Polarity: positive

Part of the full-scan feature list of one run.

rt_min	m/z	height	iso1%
0.78	778.647	1.3e2	-
0.78	694.679	1.3e2	-
0.78	444.795	1.2e2	-
0.78	862.603	1.1e2	-
0.78	864.593	9.6e1	-
0.78	780.630	8.6e1	-
0.78	696.674	8.1e1	-
0.78	1047.501	7.4e1	-
0.79	542.726	1.5e3	7
0.79	716.611	3.1e2	-
0.79	626.691	2.7e2	-
0.79	374.809	2.3e2	-
0.79	718.606	2.2e2	-
0.79	878.577	2.0e2	-
0.79	796.614	1.8e2	-
0.79	712.651	1.8e2	-
0.79	1132.446	1.4e2	-
0.79	610.722	1.2e2	-
0.79	966.527	8.5e1	-
0.79	1220.386	8.1e1	-
0.79	1038.490	8.0e1	-
0.79	868.555	7.9e1	-
0.79	290.842	2.7e3	-
0.79	206.877	1.7e3	-
0.79	458.766	1.2e3	7
0.79	122.921	1.0e3	-
0.79	292.845	9.6e2	-
0.79	208.885	5.8e2	-
0.79	632.650	2.9e2	-
0.79	124.924	2.4e2	-
0.79	548.693	2.1e2	-
0.79	294.846	1.2e2	-
0.80	214.846	1.1e2	-
0.83	620.639	8.4e1	-
0.84	174.894	2.1e2	-
0.84	184.073	1.8e2	-
0.85	258.108	2.0e2	-
0.85	186.019	7.4e1	-
0.85	148.057	5.2e2	-
0.85	130.047	4.0e2	8
